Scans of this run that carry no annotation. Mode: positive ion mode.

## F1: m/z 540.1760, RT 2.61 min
mass=308.123;height=11
mass=228.079;height=18
mass=216.091;height=12
mass=215.087;height=100
mass=211.093;height=14
mass=200.091;height=66
mass=183.105;height=13
mass=183.070;height=10
mass=155.080;height=15
mass=86.076;height=21

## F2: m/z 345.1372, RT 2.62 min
mass=252.093;height=10
mass=251.090;height=76
mass=230.102;height=7
mass=229.100;height=59
mass=223.101;height=54
mass=178.091;height=34
mass=166.021;height=7
mass=116.042;height=26
mass=110.045;height=100
mass=86.076;height=24

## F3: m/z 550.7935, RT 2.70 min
mass=365.220;height=18
mass=337.225;height=13
mass=235.146;height=16
mass=231.117;height=11
mass=230.115;height=100
mass=217.135;height=13
mass=213.089;height=10
mass=183.151;height=9
mass=155.082;height=17
mass=136.077;height=27

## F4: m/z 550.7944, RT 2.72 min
mass=365.220;height=18
mass=337.225;height=12
mass=263.141;height=10
mass=235.147;height=15
mass=231.118;height=11
mass=230.115;height=100
mass=217.136;height=15
mass=183.151;height=10
mass=155.083;height=19
mass=136.077;height=27

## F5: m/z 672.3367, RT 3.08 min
mass=444.190;height=45
mass=347.137;height=43
mass=327.212;height=17
mass=326.209;height=100
mass=319.142;height=57
mass=252.063;height=59
mass=234.052;height=35
mass=211.146;height=70
mass=183.151;height=42
mass=116.071;height=17

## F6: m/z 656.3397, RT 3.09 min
mass=428.196;height=47
mass=331.142;height=31
mass=326.208;height=100
mass=303.147;height=60
mass=236.068;height=73
mass=229.157;height=21
mass=218.056;height=40
mass=211.146;height=52
mass=183.151;height=36
mass=116.071;height=24

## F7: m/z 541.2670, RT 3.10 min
mass=279.135;height=82
mass=251.141;height=100
mass=229.156;height=22
mass=223.145;height=92
mass=215.141;height=17
mass=195.149;height=32
mass=180.103;height=67
mass=154.124;height=31
mass=152.071;height=27
mass=116.071;height=36

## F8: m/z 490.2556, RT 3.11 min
mass=359.161;height=7
mass=234.114;height=10
mass=230.160;height=15
mass=229.156;height=100

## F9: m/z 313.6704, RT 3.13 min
mass=301.131;height=50
mass=274.138;height=13
mass=273.136;height=91
mass=206.057;height=49
mass=188.046;height=22
mass=178.062;height=100
mass=160.050;height=18
mass=132.056;height=10
mass=116.071;height=71
mass=86.098;height=14

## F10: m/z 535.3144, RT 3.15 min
mass=321.183;height=24
mass=294.192;height=24
mass=293.187;height=100
mass=266.196;height=12
mass=265.192;height=66
mass=237.197;height=27
mass=196.167;height=10
mass=194.117;height=25
mass=182.119;height=22
mass=180.102;height=68

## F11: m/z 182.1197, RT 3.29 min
mass=182.120;height=100
mass=163.076;height=7
mass=160.053;height=7
mass=152.081;height=8
mass=152.030;height=8
mass=138.068;height=7
mass=136.111;height=7
mass=113.963;height=7
mass=81.048;height=7
mass=80.049;height=10

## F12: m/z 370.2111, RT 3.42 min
mass=302.134;height=12
mass=301.131;height=55
mass=274.141;height=16
mass=273.136;height=71
mass=230.162;height=17
mass=229.156;height=100
mass=206.058;height=39
mass=188.042;height=18
mass=183.152;height=12
mass=178.060;height=36

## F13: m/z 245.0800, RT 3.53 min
mass=245.081;height=100
mass=217.134;height=17
mass=203.106;height=9
mass=184.111;height=9
mass=181.002;height=10
mass=154.074;height=21
mass=135.121;height=10
mass=124.085;height=13
mass=120.081;height=10
mass=98.061;height=19

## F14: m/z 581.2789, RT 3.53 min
mass=581.285;height=100
mass=532.249;height=13
mass=531.741;height=29
mass=501.290;height=12
mass=467.232;height=20
mass=396.210;height=12
mass=327.210;height=14
mass=245.122;height=15
mass=236.122;height=14
mass=86.091;height=14

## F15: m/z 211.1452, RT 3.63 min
mass=211.149;height=100
mass=187.117;height=7
mass=183.154;height=14
mass=153.130;height=6
mass=151.039;height=10
mass=138.130;height=9
mass=137.132;height=6
mass=98.061;height=19
mass=86.098;height=12
mass=84.963;height=7

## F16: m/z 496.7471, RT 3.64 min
mass=486.248;height=28
mass=485.744;height=58
mass=485.242;height=100
mass=476.238;height=13
mass=451.077;height=15
mass=412.207;height=18
mass=305.016;height=9
mass=189.007;height=14
mass=170.997;height=9
mass=85.030;height=13

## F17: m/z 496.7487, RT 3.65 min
mass=486.249;height=12
mass=485.741;height=77
mass=485.239;height=100
mass=477.235;height=10
mass=476.735;height=9
mass=476.244;height=18
mass=412.204;height=9
mass=305.019;height=10
mass=249.029;height=22
mass=129.059;height=11

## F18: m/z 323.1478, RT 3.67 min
mass=323.151;height=100
mass=241.114;height=7
mass=232.069;height=7
mass=167.078;height=8
mass=165.094;height=7
mass=157.020;height=9
mass=145.048;height=9
mass=115.076;height=10
mass=88.071;height=7
mass=84.962;height=16

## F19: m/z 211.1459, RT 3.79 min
mass=211.147;height=100
mass=194.054;height=6
mass=185.168;height=8
mass=183.154;height=14
mass=151.937;height=7
mass=139.077;height=6
mass=123.042;height=5
mass=121.105;height=4
mass=98.059;height=7
mass=86.098;height=17

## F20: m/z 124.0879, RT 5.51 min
mass=124.086;height=100
mass=122.054;height=12
mass=84.968;height=13
mass=79.058;height=10

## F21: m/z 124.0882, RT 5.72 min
mass=124.088;height=100
mass=106.079;height=7
mass=95.050;height=9
mass=84.066;height=11

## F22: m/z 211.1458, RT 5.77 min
mass=211.147;height=100
mass=196.798;height=10
mass=188.125;height=8
mass=187.117;height=14
mass=183.152;height=10
mass=155.154;height=6
mass=114.091;height=11
mass=98.061;height=9
mass=86.100;height=17

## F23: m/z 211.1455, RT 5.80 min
mass=211.147;height=100
mass=207.078;height=7
mass=181.124;height=6
mass=176.038;height=10
mass=175.170;height=7
mass=138.129;height=13
mass=137.085;height=9
mass=87.101;height=7
mass=86.092;height=11
mass=74.926;height=8

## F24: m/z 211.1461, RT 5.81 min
mass=211.145;height=100
mass=187.022;height=13
mass=157.899;height=7
mass=154.086;height=7
mass=147.033;height=11
mass=138.118;height=7
mass=137.080;height=9
mass=123.057;height=7
mass=115.960;height=12
mass=98.064;height=6

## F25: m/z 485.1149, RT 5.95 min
mass=485.115;height=100
mass=442.098;height=4
mass=434.957;height=3
mass=313.279;height=3
mass=311.941;height=3
mass=305.105;height=3
mass=268.005;height=3
mass=225.063;height=4
mass=209.103;height=5
mass=157.049;height=3

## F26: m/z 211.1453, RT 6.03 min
mass=211.148;height=100
mass=207.057;height=9
mass=188.027;height=4
mass=186.925;height=10
mass=167.154;height=6
mass=154.075;height=32
mass=152.075;height=7
mass=138.139;height=5
mass=119.084;height=9
mass=86.095;height=15

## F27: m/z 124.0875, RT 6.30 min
mass=124.086;height=100
mass=107.064;height=6

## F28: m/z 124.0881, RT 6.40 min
mass=124.088;height=100
mass=120.980;height=8
mass=106.029;height=10
mass=83.056;height=11

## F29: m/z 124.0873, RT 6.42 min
mass=124.089;height=100
mass=106.025;height=5

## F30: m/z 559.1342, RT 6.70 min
mass=559.132;height=100
mass=498.408;height=3
mass=374.103;height=3
mass=373.096;height=4
mass=357.077;height=5
mass=301.061;height=7
mass=299.067;height=5
mass=266.994;height=5
mass=227.047;height=8
mass=225.045;height=6

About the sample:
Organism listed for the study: Homo sapiens
Mass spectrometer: maXis
Preparation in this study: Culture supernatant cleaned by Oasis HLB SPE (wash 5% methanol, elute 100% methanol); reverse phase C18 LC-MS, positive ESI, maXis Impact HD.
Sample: strain: Clostridium clostridioforme WAL-7855; setting: anaerobic; medium: tryptic soy broth; extract: SPE, 100% methanol elution; material: culture supernatant; method: C18 reverse phase, positive ESI, maXis Impact HD
Project: HMP cultures full set
MassIVE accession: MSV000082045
